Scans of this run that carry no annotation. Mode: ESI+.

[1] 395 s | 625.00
MZ <- c(602.193, 601.189, 461.142, 391.209, 373.211, 282.222, 279.094, 201.047, 134.061, 84.960)
height <- c(29, 100, 26, 34, 29, 40, 24, 25, 27, 27)

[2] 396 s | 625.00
MZ <- c(601.189, 461.143, 391.209, 282.222, 279.094, 201.048, 152.069, 127.054, 115.054, 84.960)
height <- c(100, 45, 33, 73, 34, 37, 29, 44, 39, 39)

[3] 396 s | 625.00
MZ <- c(601.190, 469.331, 461.143, 373.213, 333.207, 282.222, 173.058, 127.055, 115.055, 84.960)
height <- c(63, 63, 56, 47, 44, 90, 46, 100, 77, 41)

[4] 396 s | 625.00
MZ <- c(487.343, 469.332, 333.206, 282.223, 173.059, 127.054, 117.070, 115.054, 91.055, 84.960)
height <- c(33, 78, 28, 33, 33, 100, 29, 68, 39, 58)

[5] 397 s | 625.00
MZ <- c(541.247, 487.340, 470.334, 469.331, 451.320, 333.206, 236.143, 173.059, 127.054, 115.054)
height <- c(24, 45, 28, 100, 34, 23, 20, 29, 73, 56)

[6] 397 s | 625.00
MZ <- c(601.374, 541.248, 487.341, 470.334, 469.331, 451.320, 236.144, 173.059, 127.054, 115.054)
height <- c(19, 24, 47, 29, 100, 32, 22, 23, 61, 44)

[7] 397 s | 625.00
MZ <- c(601.373, 541.248, 487.341, 470.335, 469.331, 451.320, 236.144, 173.059, 127.055, 115.055)
height <- c(18, 24, 45, 28, 100, 32, 21, 21, 48, 37)

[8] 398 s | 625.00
MZ <- c(541.247, 487.341, 470.334, 469.331, 451.320, 272.237, 266.193, 236.144, 127.054, 115.055)
height <- c(29, 43, 28, 100, 33, 22, 25, 28, 45, 39)

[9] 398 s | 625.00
MZ <- c(487.341, 469.331, 288.194, 279.095, 272.237, 266.192, 236.143, 201.047, 127.054, 115.054)
height <- c(42, 100, 43, 37, 36, 45, 36, 36, 45, 43)

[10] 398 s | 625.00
MZ <- c(599.175, 511.339, 469.331, 389.194, 329.136, 288.194, 279.095, 272.238, 266.192, 84.960)
height <- c(68, 64, 100, 68, 65, 79, 69, 65, 88, 66)

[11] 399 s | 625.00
MZ <- c(599.175, 519.312, 511.339, 389.193, 329.136, 279.094, 272.237, 266.192, 201.047, 84.960)
height <- c(71, 60, 58, 72, 100, 55, 46, 67, 50, 57)

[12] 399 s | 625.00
MZ <- c(599.175, 519.313, 511.339, 389.194, 329.137, 303.168, 279.094, 266.192, 201.047, 84.960)
height <- c(40, 36, 38, 58, 100, 82, 40, 38, 41, 43)

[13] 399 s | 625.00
MZ <- c(389.194, 329.136, 304.172, 303.168, 279.094, 272.237, 214.069, 208.112, 201.047, 84.960)
height <- c(20, 46, 17, 100, 19, 16, 21, 22, 20, 19)

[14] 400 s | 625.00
MZ <- c(469.331, 329.136, 304.171, 303.168, 279.094, 272.238, 214.069, 208.112, 201.047, 84.960)
height <- c(11, 17, 17, 100, 9, 11, 14, 19, 8, 10)

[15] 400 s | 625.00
MZ <- c(487.342, 469.331, 329.136, 304.172, 303.168, 272.237, 214.069, 208.112, 201.047, 84.960)
height <- c(7, 17, 7, 16, 100, 10, 11, 23, 6, 6)

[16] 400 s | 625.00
MZ <- c(541.249, 487.342, 485.288, 469.332, 451.321, 304.172, 303.168, 272.237, 214.069, 208.112)
height <- c(8, 12, 9, 27, 9, 16, 100, 13, 9, 30)

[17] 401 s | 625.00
MZ <- c(541.249, 487.341, 485.288, 470.335, 469.331, 451.321, 304.172, 303.169, 272.238, 208.113)
height <- c(12, 16, 17, 11, 36, 13, 16, 100, 19, 44)

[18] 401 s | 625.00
MZ <- c(541.247, 487.341, 485.287, 470.334, 469.331, 451.321, 447.292, 303.168, 272.238, 208.112)
height <- c(15, 24, 34, 15, 49, 17, 17, 100, 28, 75)

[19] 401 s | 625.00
MZ <- c(487.342, 485.287, 469.331, 447.293, 303.168, 279.093, 272.238, 209.117, 208.112, 84.960)
height <- c(22, 44, 52, 29, 74, 19, 38, 18, 100, 20)

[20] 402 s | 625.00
MZ <- c(485.287, 469.331, 447.292, 389.194, 303.168, 282.223, 272.238, 208.112, 201.047, 84.960)
height <- c(40, 39, 40, 26, 37, 22, 38, 100, 23, 24)

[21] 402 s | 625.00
MZ <- c(485.287, 469.331, 447.293, 389.194, 279.094, 272.238, 208.113, 201.047, 152.068, 84.960)
height <- c(45, 67, 76, 48, 37, 45, 100, 36, 32, 38)

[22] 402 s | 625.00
MZ <- c(552.239, 487.341, 470.334, 469.331, 451.320, 447.292, 389.193, 208.112, 205.159, 152.069)
height <- c(26, 48, 31, 100, 35, 53, 26, 39, 27, 34)

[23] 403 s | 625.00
MZ <- c(601.374, 591.367, 552.241, 487.342, 470.335, 469.331, 451.320, 447.292, 205.159, 152.069)
height <- c(19, 18, 21, 45, 31, 100, 34, 21, 21, 21)

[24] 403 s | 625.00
MZ <- c(601.373, 591.368, 552.240, 488.345, 487.342, 470.334, 469.331, 451.320, 205.159, 152.070)
height <- c(20, 18, 16, 13, 44, 31, 100, 32, 20, 15)

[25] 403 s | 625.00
MZ <- c(601.373, 591.368, 552.240, 488.345, 487.342, 470.335, 469.331, 451.320, 223.169, 205.159)
height <- c(20, 18, 14, 13, 45, 31, 100, 32, 13, 18)

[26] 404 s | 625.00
MZ <- c(601.373, 591.367, 552.239, 488.345, 487.341, 470.334, 469.331, 451.320, 223.169, 205.159)
height <- c(20, 18, 14, 14, 44, 30, 100, 33, 13, 18)

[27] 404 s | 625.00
MZ <- c(601.373, 591.368, 552.240, 487.342, 470.335, 469.331, 451.321, 359.220, 223.169, 205.159)
height <- c(19, 18, 17, 45, 30, 100, 33, 23, 13, 18)

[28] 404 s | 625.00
MZ <- c(601.372, 591.368, 552.239, 487.342, 470.335, 469.331, 451.321, 447.293, 359.219, 205.159)
height <- c(18, 18, 21, 44, 29, 100, 33, 20, 45, 18)

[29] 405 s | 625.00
MZ <- c(552.240, 487.342, 470.335, 469.331, 451.320, 447.293, 359.220, 331.236, 287.173, 205.160)
height <- c(22, 46, 29, 100, 32, 37, 80, 41, 72, 18)

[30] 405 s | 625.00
MZ <- c(487.341, 470.335, 469.331, 451.321, 447.292, 359.219, 357.204, 331.236, 288.177, 287.174)
height <- c(18, 12, 40, 13, 27, 41, 13, 28, 17, 100)

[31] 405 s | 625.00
MZ <- c(487.340, 469.331, 451.321, 447.293, 359.219, 357.204, 331.236, 288.176, 287.174, 272.238)
height <- c(11, 23, 7, 19, 17, 10, 15, 16, 100, 7)

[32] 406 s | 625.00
MZ <- c(487.342, 487.307, 470.334, 469.331, 451.320, 447.293, 359.219, 357.203, 288.177, 287.173)
height <- c(9, 11, 8, 26, 8, 16, 8, 7, 17, 100)

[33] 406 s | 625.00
MZ <- c(542.255, 487.312, 470.334, 469.331, 451.320, 447.293, 288.177, 287.173, 272.237, 201.048)
height <- c(9, 27, 9, 29, 9, 16, 16, 100, 7, 8)

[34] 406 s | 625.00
MZ <- c(521.254, 487.312, 470.335, 469.331, 451.321, 447.293, 288.177, 287.174, 272.237, 84.960)
height <- c(14, 39, 10, 35, 11, 22, 16, 100, 13, 12)

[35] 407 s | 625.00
MZ <- c(521.253, 511.157, 487.307, 469.331, 447.294, 329.136, 287.173, 272.237, 265.105, 84.960)
height <- c(28, 37, 60, 40, 34, 23, 100, 25, 22, 22)

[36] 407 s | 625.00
MZ <- c(511.157, 487.306, 469.330, 447.293, 329.136, 287.173, 279.094, 272.237, 265.106, 166.123)
height <- c(100, 55, 35, 43, 53, 63, 33, 35, 48, 37)

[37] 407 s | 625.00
MZ <- c(512.162, 511.158, 487.304, 447.294, 329.137, 279.094, 272.238, 265.107, 166.123, 84.960)
height <- c(24, 100, 28, 27, 46, 24, 29, 43, 37, 24)

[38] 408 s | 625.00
MZ <- c(512.161, 511.158, 381.179, 359.218, 329.137, 272.238, 265.107, 201.047, 166.123, 84.960)
height <- c(24, 100, 24, 38, 45, 25, 40, 20, 32, 21)

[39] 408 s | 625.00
MZ <- c(511.157, 381.178, 360.222, 359.218, 341.208, 329.136, 272.237, 265.106, 166.123, 84.960)
height <- c(66, 23, 20, 100, 23, 41, 22, 26, 18, 19)

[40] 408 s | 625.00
MZ <- c(511.158, 381.178, 360.222, 359.219, 341.209, 329.137, 279.094, 272.238, 265.106, 254.191)
height <- c(22, 9, 20, 100, 22, 19, 8, 9, 10, 9)

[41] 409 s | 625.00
MZ <- c(511.158, 360.223, 359.219, 341.209, 329.137, 272.238, 265.105, 254.191, 201.047, 84.960)
height <- c(12, 21, 100, 21, 13, 6, 6, 6, 5, 5)

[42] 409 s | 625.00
MZ <- c(511.158, 360.223, 359.220, 341.210, 329.137, 325.126, 279.095, 272.238, 265.105, 84.961)
height <- c(12, 20, 100, 21, 9, 7, 5, 5, 5, 5)

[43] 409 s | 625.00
MZ <- c(511.158, 360.223, 359.219, 341.209, 329.136, 325.126, 265.106, 152.070, 134.061, 84.960)
height <- c(17, 20, 100, 22, 7, 15, 7, 8, 6, 6)

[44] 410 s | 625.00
MZ <- c(511.158, 360.222, 359.219, 341.209, 325.126, 279.093, 265.106, 201.047, 152.070, 134.061)
height <- c(32, 20, 100, 22, 34, 11, 12, 11, 18, 16)

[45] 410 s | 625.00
MZ <- c(511.158, 359.218, 325.126, 279.093, 265.105, 254.191, 201.047, 152.070, 137.060, 134.060)
height <- c(60, 100, 83, 25, 25, 20, 26, 48, 22, 41)

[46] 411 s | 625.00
MZ <- c(511.158, 401.251, 359.218, 325.126, 279.093, 265.105, 201.047, 152.070, 137.060, 134.060)
height <- c(62, 31, 52, 100, 38, 26, 40, 61, 30, 59)

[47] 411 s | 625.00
MZ <- c(511.157, 401.251, 325.126, 279.094, 274.274, 272.237, 201.047, 152.070, 137.060, 134.060)
height <- c(47, 31, 100, 50, 29, 23, 48, 67, 28, 68)

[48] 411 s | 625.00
MZ <- c(511.158, 325.127, 279.094, 274.274, 272.238, 201.046, 152.070, 137.060, 134.060, 84.960)
height <- c(29, 62, 40, 100, 20, 42, 53, 19, 62, 19)

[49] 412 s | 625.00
MZ <- c(511.158, 325.127, 279.094, 275.278, 274.274, 256.264, 201.047, 152.070, 134.060, 84.960)
height <- c(11, 17, 13, 18, 100, 12, 13, 20, 24, 7)

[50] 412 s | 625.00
MZ <- c(511.157, 325.126, 279.093, 275.278, 274.274, 256.264, 201.047, 152.070, 134.060, 88.076)
height <- c(7, 6, 5, 18, 100, 13, 7, 12, 14, 5)

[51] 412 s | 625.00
MZ <- c(511.158, 275.278, 274.274, 272.238, 256.264, 201.047, 152.069, 134.060, 106.086, 88.076)
height <- c(6, 19, 100, 5, 13, 4, 9, 10, 4, 5)

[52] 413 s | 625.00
MZ <- c(511.157, 453.116, 275.278, 274.275, 272.238, 256.264, 207.066, 152.070, 149.023, 134.060)
height <- c(6, 8, 18, 100, 5, 11, 5, 8, 5, 8)

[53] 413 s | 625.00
MZ <- c(453.116, 289.190, 275.278, 274.275, 272.238, 256.264, 207.066, 152.070, 149.024, 134.060)
height <- c(17, 9, 17, 100, 8, 12, 9, 9, 11, 8)

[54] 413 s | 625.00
MZ <- c(561.436, 453.115, 289.189, 275.278, 274.275, 272.238, 230.248, 207.065, 152.070, 149.023)
height <- c(17, 37, 32, 17, 100, 15, 24, 18, 13, 22)

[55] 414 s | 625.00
MZ <- c(561.435, 469.244, 453.116, 289.189, 279.094, 274.274, 272.238, 230.248, 207.066, 149.023)
height <- c(41, 25, 66, 100, 22, 86, 25, 59, 30, 39)

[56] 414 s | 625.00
MZ <- c(561.435, 469.243, 453.115, 339.193, 329.137, 289.189, 274.274, 230.249, 207.065, 149.023)
height <- c(28, 22, 38, 26, 16, 100, 30, 42, 18, 25)

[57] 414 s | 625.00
MZ <- c(561.435, 469.243, 453.117, 339.192, 290.192, 289.189, 274.274, 236.144, 230.248, 127.054)
height <- c(20, 18, 21, 32, 16, 100, 15, 17, 25, 18)

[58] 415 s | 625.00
MZ <- c(469.243, 339.193, 290.192, 289.189, 236.144, 230.248, 173.060, 127.054, 115.054, 84.960)
height <- c(13, 42, 16, 100, 16, 14, 13, 19, 16, 14)

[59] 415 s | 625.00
MZ <- c(339.193, 327.141, 290.192, 289.189, 279.094, 236.144, 201.047, 127.054, 115.054, 84.960)
height <- c(49, 22, 17, 100, 15, 16, 14, 20, 17, 15)

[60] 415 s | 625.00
MZ <- c(453.116, 359.220, 339.193, 327.142, 289.189, 279.094, 254.192, 201.047, 127.054, 84.960)
height <- c(26, 20, 54, 52, 100, 24, 21, 22, 20, 22)

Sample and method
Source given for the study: cover crops
Method: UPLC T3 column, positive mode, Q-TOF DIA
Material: root exudate
Setting: hydroponic
Data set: CoverCrop RootExudates LCMS/MS DIA
Accession: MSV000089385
